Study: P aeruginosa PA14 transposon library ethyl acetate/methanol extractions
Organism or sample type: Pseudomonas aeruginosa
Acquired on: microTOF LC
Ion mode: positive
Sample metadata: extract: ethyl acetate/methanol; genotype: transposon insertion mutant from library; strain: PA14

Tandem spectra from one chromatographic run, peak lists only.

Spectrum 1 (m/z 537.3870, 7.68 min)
172.1145 5
201.8022 4
212.2010 3
283.2465 3
322.1517 3
369.2086 3
385.2272 3
423.1747 4
459.4550 5
469.3311 3
471.2939 3
493.3403 3
495.3528 3
504.2876 3
512.3641 3
521.2030 3
533.3511 3
534.3821 4
534.4852 5
537.3947 100

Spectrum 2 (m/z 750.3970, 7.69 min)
200.0944 3
210.1447 3
240.9610 3
267.8425 3
412.0897 4
442.2268 3
537.3922 5
546.2709 3
580.2987 3
685.4254 3
693.3560 7
694.3431 5
695.3516 8
709.3802 100
710.3814 34
711.3830 32
712.3757 18

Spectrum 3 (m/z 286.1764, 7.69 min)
95.0794 11
130.0636 9
133.8875 7
146.0588 17
147.0669 11
158.0639 15
172.0727 12
173.0859 11
174.0601 7
175.0623 100
176.0757 23
184.0814 6
185.0854 8
186.0546 70
187.0540 17
188.0744 29
198.0978 6
200.0764 6
201.0784 6
202.0894 12
206.9964 10
240.2294 10
242.1895 6
271.1596 7
284.3418 8

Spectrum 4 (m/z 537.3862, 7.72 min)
145.0643 57
174.1109 54
183.8051 52
238.0711 59
244.7959 52
254.2601 67
260.1585 46
268.2187 43
301.2213 100
353.2552 65
368.1323 46
469.3320 65
493.3413 74
498.3658 48
515.4284 46
535.3846 50
535.5773 30
535.8281 78

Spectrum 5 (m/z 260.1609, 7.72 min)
131.1436 4
146.0600 7
147.0706 11
159.0675 4
160.0901 4
163.0555 3
175.0620 100
176.0667 23
186.0933 9
188.0763 14
189.0841 5
200.1038 6
201.0824 4
202.0834 3
243.0537 4
258.1412 6

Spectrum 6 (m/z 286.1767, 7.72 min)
105.0291 16
130.0582 13
132.0429 10
146.0578 36
147.0632 24
158.0642 11
159.0748 14
172.0647 12
174.0520 24
175.0622 85
184.0764 14
186.0558 100
187.0552 16
188.0714 84
198.0937 26
200.0652 11
201.0752 13
202.0872 21
202.1830 9
203.0904 9
204.8656 14
214.0905 15
226.1565 11
227.2025 14
232.1290 10
270.1829 16
284.3297 38

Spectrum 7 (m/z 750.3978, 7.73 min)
158.1043 5
193.1237 6
250.1806 6
260.1996 5
315.1887 6
333.1359 6
335.0583 7
374.2603 6
449.1578 4
490.1469 5
536.2856 4
538.3245 6
553.5151 6
554.4002 7
579.2102 5
580.2728 6
582.2811 8
666.3092 5
678.3411 5
693.3492 13
694.3411 9
709.3826 100
710.3776 55
711.3831 46
712.3856 14
713.3685 6
747.4443 6
748.4996 6

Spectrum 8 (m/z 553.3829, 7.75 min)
263.1985 9
312.1688 3
313.1817 100
314.1824 17
315.1780 4
550.6288 8
551.6302 3
553.3909 10

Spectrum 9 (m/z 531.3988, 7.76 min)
73.0263 5
77.0063 6
85.1008 14
86.9869 11
97.0975 9
98.0988 12
99.1164 6
103.0201 12
104.9970 100
123.0106 5
124.0165 5
137.1151 8
159.0110 10
162.0475 8
169.1920 10
179.0263 10
186.1107 6
227.1926 16
260.1650 7
322.1404 6
345.2108 19
346.2099 8
489.3421 7
492.3217 7
510.3464 9
528.4314 11
529.3854 11
531.4036 6

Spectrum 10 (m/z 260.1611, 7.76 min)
146.0625 7
147.0670 19
156.0908 4
158.0559 5
161.0510 4
162.0475 5
173.0860 3
175.0608 48
176.0684 9
186.0431 5
186.1194 4
187.0511 6
188.0712 19
189.0703 5
200.1035 5
248.1378 4
258.1578 7
260.1649 100

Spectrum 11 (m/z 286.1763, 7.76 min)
146.0585 11
147.0669 8
158.0559 6
159.0389 4
161.0429 6
172.0728 7
174.0575 24
174.8600 4
175.0638 55
176.0703 12
184.0729 5
185.0861 8
186.0516 100
187.0628 12
188.0699 38
190.0795 8
192.0620 5
196.8528 7
198.0799 7
201.0762 7
202.0831 5
240.1406 6
240.2324 6
269.1691 9
270.1949 6
284.3280 17
286.1794 98

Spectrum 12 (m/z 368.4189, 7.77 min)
232.1675 6
285.2993 5
356.3042 5
368.4218 100

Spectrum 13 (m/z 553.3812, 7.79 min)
263.2016 5
269.1685 4
298.3441 4
312.1749 4
313.1809 100
314.1783 19
315.1808 3
550.6271 32
551.3549 3
551.6362 16
553.3852 20

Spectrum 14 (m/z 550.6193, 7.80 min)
175.0704 5
212.1078 8
225.1981 6
263.1959 20
264.2241 8
268.1732 7
270.1629 9
286.1774 7
287.1751 7
296.3312 8
297.3525 9
298.3459 44
299.3453 8
312.1734 5
312.9613 3
313.1778 100
314.1833 9
342.1531 5
426.2347 6
459.3780 5
511.3971 5
547.3161 7
548.3962 6
548.6351 6
548.8286 6

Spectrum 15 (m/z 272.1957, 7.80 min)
92.0520 19
146.0585 19
155.0648 18
156.0825 16
159.0664 100
160.0734 14
162.0553 27
172.0724 28
173.0815 32
176.0585 18
182.0974 12
184.0758 74
185.0812 12
186.0640 21
187.0507 18
198.0885 15
199.0945 15
212.1171 10
270.1864 93

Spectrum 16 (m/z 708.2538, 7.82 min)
223.0505 5
299.0190 9
301.0171 6
317.0422 13
318.0370 3
333.0519 6
343.0490 4
361.0473 4
383.0826 11
384.0833 4
433.1126 8
463.0535 7
478.1945 3
479.0748 3
651.2023 12
652.2104 9
653.2000 8
667.2343 100
668.2409 41
669.2312 47
670.2363 11
685.2468 5

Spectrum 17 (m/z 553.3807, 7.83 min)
175.9482 7
186.0557 7
200.1026 7
211.0966 7
227.1820 5
261.1655 7
263.2090 6
270.1856 5
275.1511 6
281.2108 8
286.1830 46
287.2033 7
288.1907 25
298.3363 13
313.1812 51
314.1740 7
315.1868 7
331.1823 8
385.2007 6
407.0314 5
441.4346 6
467.3842 9
509.3798 6
510.3729 6
550.3222 9
550.6237 100
550.9055 5
551.6299 71

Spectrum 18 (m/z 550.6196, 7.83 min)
149.8623 13
156.0741 18
168.0159 13
175.0531 11
177.1169 10
186.0925 15
258.1458 10
262.1037 10
268.1753 10
286.1800 100
287.1872 27
288.1866 13
298.3408 33
299.3557 17
313.1919 17
314.2105 13
357.1574 11
460.3416 11
466.4338 10
503.2984 9
509.3654 14
511.6121 10
547.3655 16

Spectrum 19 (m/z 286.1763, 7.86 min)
77.0340 4
132.0789 6
133.0550 4
146.0618 21
147.0641 10
156.0823 6
162.0470 4
174.0593 5
175.0616 65
175.1630 6
176.0707 16
184.0723 4
186.0543 100
187.0557 11
188.0700 52
189.0727 8
190.0877 5
198.0896 4
200.0694 10
202.0885 12
212.1076 6
214.0852 6
216.0900 7
226.2225 5
270.1731 5
271.2008 4
284.1906 15
284.3177 9

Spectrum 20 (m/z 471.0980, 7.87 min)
116.0476 28
133.0991 10
172.1153 100
173.1609 18
174.1016 17
193.1051 8
204.0990 7
208.0828 12
211.1062 9
263.2611 10
271.3058 9
286.0373 5
287.0452 9
287.1640 9
364.2639 7
425.7474 8
428.3687 6
431.3092 7
467.4950 9
468.4379 8
469.3365 14
471.1040 17

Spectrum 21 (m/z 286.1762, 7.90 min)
105.0355 3
118.0701 4
130.0726 3
145.0411 4
146.0566 5
147.0666 11
159.0673 3
172.0812 4
175.0617 29
176.0674 9
183.0625 4
185.0827 6
186.0550 48
187.0598 3
188.0680 15
198.0990 4
200.0836 3
201.0849 2
202.0844 3
203.0901 6
214.0707 3
225.1508 3
240.2352 4
261.0534 4
268.1870 3
284.2057 4
284.3312 3
286.1794 100

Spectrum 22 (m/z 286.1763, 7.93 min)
122.0579 6
146.0590 18
147.0712 5
148.1355 4
158.0534 5
159.0670 4
162.0554 5
172.0809 4
174.0506 16
175.0639 92
176.0671 5
177.0666 6
184.0688 10
186.0550 68
187.0603 9
188.0672 25
198.0886 4
200.0672 4
201.0824 9
202.0841 6
203.0863 5
214.0806 9
216.0793 4
228.1156 5
284.1942 8
284.3113 3
286.1791 100

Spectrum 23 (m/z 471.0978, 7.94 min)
93.0701 13
116.0504 23
121.1090 6
135.1219 9
172.1159 100
173.1109 16
201.0692 6
259.0384 12
264.1621 8
268.0509 6
287.1681 19
368.3514 8
438.1342 7
468.3300 5
469.3604 15

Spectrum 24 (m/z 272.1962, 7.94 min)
111.1178 6
146.0636 9
158.0717 4
159.0651 21
172.0753 13
173.0774 6
175.0674 20
184.0721 34
185.0815 14
186.0753 8
188.0743 20
198.0976 6
202.1190 7
230.1514 7
270.1869 29
272.1989 100

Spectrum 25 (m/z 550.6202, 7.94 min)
268.1971 6
270.1841 17
286.1825 6
296.3205 6
298.3446 17
300.3389 10
347.2658 6
374.1852 7
385.4646 15
398.2460 5
504.4446 8
507.3598 4
510.3889 11
547.3701 9
547.4840 10
548.3497 9
550.6237 100

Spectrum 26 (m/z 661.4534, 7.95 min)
161.0508 10
179.0765 8
189.0481 5
198.0797 8
207.0696 9
225.0726 49
243.0962 11
244.0876 8
274.2012 7
318.2393 8
377.1895 12
378.2023 8
434.2338 8
437.2507 10
438.2143 7
489.3095 6
490.3007 8
546.3834 8
547.3672 6
549.3434 26
571.3809 8
601.4474 7
607.3544 8
658.5149 18
659.3821 9
659.4966 17
661.4606 100

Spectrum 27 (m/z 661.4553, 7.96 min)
138.0569 8
158.9785 5
161.0345 7
179.0738 11
207.0643 14
225.0748 31
265.0537 6
303.1622 5
332.2047 6
357.2306 6
377.1891 14
393.0981 5
393.3130 6
437.2325 9
445.3011 6
467.2062 7
476.1906 6
488.2982 6
489.3203 12
490.3238 17
546.3765 6
549.3275 12
550.3385 8
552.3441 5
601.4389 16
602.4565 8
658.4956 7
661.4648 100

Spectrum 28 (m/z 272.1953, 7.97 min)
146.0636 16
159.0688 100
160.0695 13
166.0665 20
168.0742 19
171.0539 12
172.0782 39
173.0773 23
175.0607 30
176.0702 21
184.0716 63
185.0800 45
186.0666 15
188.0710 26
200.1212 13
201.0781 12
202.0827 15
247.1342 13
256.1125 16
270.1811 78

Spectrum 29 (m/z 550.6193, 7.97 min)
102.1290 5
130.1523 4
196.1198 5
230.1513 4
237.2350 5
244.1273 5
283.0745 5
286.1823 3
298.3537 15
366.1159 4
379.1705 3
413.3192 4
447.2805 4
485.3449 4
507.3627 4
508.3672 3
509.3757 5
510.3886 5
526.3371 4
547.3550 4
548.4411 3
548.6053 5
550.6262 100

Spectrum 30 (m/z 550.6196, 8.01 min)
207.0514 41
257.1032 39
294.1880 75
298.3661 100
314.2156 62
332.1463 28
341.9414 38
369.2027 34
379.1785 70
396.2643 39
443.2326 34
500.1735 36
507.3432 43
510.3604 44
512.3928 38
547.3980 39

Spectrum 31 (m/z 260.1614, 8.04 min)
104.0478 5
144.0752 6
146.0590 22
147.0668 20
148.0734 10
158.0575 9
159.0630 3
161.0750 4
173.0857 3
175.0624 65
176.0686 9
186.0553 8
188.0681 5
200.1393 3
258.1501 9
260.1649 100

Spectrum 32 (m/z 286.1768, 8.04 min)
129.0711 4
130.0578 3
133.9021 6
146.0525 8
147.0649 13
159.0637 5
174.0564 7
174.8765 4
175.0623 100
176.0637 5
177.0665 4
184.0726 5
186.0553 47
187.0595 4
188.0706 40
192.8752 4
198.0928 3
201.0803 5
203.0807 5
214.0873 7
216.0997 4
226.2133 5
230.1127 4
284.2125 4
284.3350 8
286.1792 74

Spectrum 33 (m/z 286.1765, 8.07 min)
90.9790 3
105.0354 5
130.0636 7
146.0608 8
147.0661 14
159.0592 4
162.0556 8
174.0545 6
175.0632 58
177.0668 4
184.0769 9
186.0568 36
187.0493 7
188.0706 12
189.0814 6
198.0889 7
200.0726 9
202.0830 9
214.0902 4
218.1099 5
220.8768 4
228.1447 4
231.1197 4
270.1844 3
284.3366 8
286.1796 100

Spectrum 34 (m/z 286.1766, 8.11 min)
130.0651 4
133.0514 4
146.0586 11
147.0715 9
158.0557 7
160.0654 4
172.0707 6
174.0562 11
175.0628 70
176.0677 12
177.0750 7
184.0786 9
186.0515 68
187.0578 12
188.0647 27
189.0814 5
198.0976 9
200.0637 11
201.0873 6
202.0885 16
211.1436 7
214.0899 5
216.1279 6
240.2264 18
241.2379 5
245.1842 6
284.1960 8
286.1789 100

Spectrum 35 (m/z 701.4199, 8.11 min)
240.1797 5
255.2462 7
260.1696 8
274.1754 5
375.2587 8
483.2690 7
497.2693 6
568.3224 6
585.5922 5
613.4330 7
645.3486 6
697.5312 8
701.4271 100

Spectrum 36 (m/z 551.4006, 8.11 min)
256.0514 11
286.1846 14
296.1339 14
298.3466 13
313.1654 12
319.2407 16
369.1960 11
379.1459 10
385.4521 14
507.3406 16
509.3786 24
510.3601 18
549.4102 12
551.4045 100

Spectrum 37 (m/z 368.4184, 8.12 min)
237.1075 7
268.2805 8
324.3288 6
350.2894 8
368.4200 100

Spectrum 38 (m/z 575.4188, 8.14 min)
130.1505 8
165.1532 7
186.9372 7
209.8578 7
222.9462 5
227.0766 5
262.1660 4
324.8680 9
327.8158 8
351.1671 6
420.1808 5
463.3097 22
464.3031 10
473.9949 5
497.0553 7
536.0470 4
573.4343 19
575.4257 100

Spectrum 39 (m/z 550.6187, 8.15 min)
121.0737 7
146.0634 4
181.0494 4
270.1941 4
296.3309 5
298.3458 13
299.3373 7
358.1464 4
399.1489 4
415.1870 6
452.4444 5
454.4940 6
507.3678 4
547.5750 7
550.6258 100

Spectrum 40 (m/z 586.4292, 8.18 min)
170.0469 5
226.1033 8
268.1555 5
286.1612 9
290.1863 7
306.1247 21
324.2029 22
324.2947 6
337.1259 5
362.1896 57
363.1834 12
363.6812 4
398.2718 6
418.2477 47
419.2533 10
474.3105 100
475.3130 40
476.3410 6
484.3351 6
487.3979 5
493.2695 7
530.3660 68
531.3948 8
532.3751 6
543.3338 5

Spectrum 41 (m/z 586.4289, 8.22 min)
226.1081 7
250.0591 12
260.1682 7
282.1495 8
286.1611 6
296.1451 5
306.1275 17
308.1374 7
323.3884 6
324.2099 10
342.2079 7
362.1867 39
363.2007 9
364.1919 6
373.1685 6
418.2499 41
419.2501 16
420.2499 7
474.3127 100
475.3214 30
476.3303 7
511.3834 5
530.3726 81
531.3700 16
532.3879 9
559.3175 7
583.2927 8
586.4333 6

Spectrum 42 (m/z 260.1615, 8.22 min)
116.0494 6
130.0652 9
133.0406 7
146.0637 7
147.0677 28
148.0735 6
156.0429 7
158.0638 6
159.0671 5
160.0736 6
172.0811 5
175.0587 40
176.0566 8
177.0582 4
187.0509 6
188.0667 12
189.0701 6
190.0794 6
202.0871 4
203.0900 4
221.1610 4
258.1478 19
260.1627 100

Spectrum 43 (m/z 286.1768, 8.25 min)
130.0726 5
146.0639 21
147.0594 7
158.0611 8
172.0729 13
174.0518 6
175.0585 63
176.0615 13
184.0730 5
186.0563 98
187.0577 7
188.0725 18
197.0855 5
198.0980 11
200.0726 10
201.0835 4
218.9015 5
237.9037 7
240.2197 5
284.1872 7
284.3313 5
286.1806 100

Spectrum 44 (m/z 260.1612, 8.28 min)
90.9728 7
146.0644 10
147.0675 9
159.0772 3
162.0554 3
175.0625 56
176.0580 4
183.0708 4
186.0630 3
188.0654 13
198.2411 3
200.1032 3
258.1491 5
260.1637 100

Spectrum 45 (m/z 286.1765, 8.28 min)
146.0600 19
147.0668 16
158.0557 6
159.0631 8
162.0554 6
172.0726 5
174.0515 11
175.0614 77
176.0710 6
184.0726 9
186.0553 60
187.0598 6
188.0695 25
197.0582 5
198.0976 5
202.0797 11
229.9000 10
240.2291 5
244.8749 5
269.2733 8
284.2018 5
284.3393 22
286.1773 100

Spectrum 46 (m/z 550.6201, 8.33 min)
177.1767 6
257.2357 5
259.2433 5
298.3501 7
380.1640 9
422.2173 5
506.3501 5
507.3527 6
508.3972 4
547.4115 6
548.3076 4
550.6243 100

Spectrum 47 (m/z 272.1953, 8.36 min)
146.0561 9
156.0828 8
157.9758 6
159.0676 32
160.0737 7
172.0803 16
173.0776 19
175.0623 15
176.0589 9
184.0744 31
185.0871 13
186.0883 21
187.0598 6
188.0697 10
224.1476 6
253.1328 9
270.1823 52
270.2924 8
272.1991 100

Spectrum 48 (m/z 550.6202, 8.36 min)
133.9761 32
270.0377 30
283.0964 35
298.3563 100
313.1884 41
326.2951 44
331.1141 36
340.0113 30
347.6821 29
397.0898 33
415.2661 36
500.5445 38
507.3556 38
509.3820 76
511.3981 29
525.3588 33
547.2635 33
547.3828 42
548.3077 33

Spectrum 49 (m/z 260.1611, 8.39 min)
123.0101 3
133.0550 6
143.0668 3
146.0530 6
147.0695 6
148.0731 2
159.0667 4
162.0551 3
172.0806 2
175.0598 48
176.0628 4
177.0685 3
184.0809 4
186.0638 7
187.0679 2
188.0649 6
189.0609 3
201.0779 2
258.1539 10
260.1625 100

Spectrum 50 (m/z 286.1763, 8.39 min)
119.0622 5
130.0648 10
132.0863 4
146.0569 13
147.0652 11
158.0590 3
159.0706 11
172.0723 5
173.0938 3
174.0539 10
175.0621 30
176.0725 4
186.0546 68
187.0659 6
188.0690 18
189.0865 4
195.0409 3
199.1033 5
200.0608 4
202.0853 11
202.1549 3
203.0894 7
240.1398 3
240.2188 4
240.2880 3
244.1170 5
266.1544 3
286.1785 100

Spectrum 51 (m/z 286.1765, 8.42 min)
133.0561 4
146.0581 23
147.0701 5
158.0581 5
159.0628 9
160.0690 6
172.0840 4
173.0856 4
175.0623 100
176.0702 10
184.0761 4
185.0788 6
186.0537 76
187.0613 10
188.0711 29
200.0658 8
202.0854 5
240.2338 6
286.1805 61
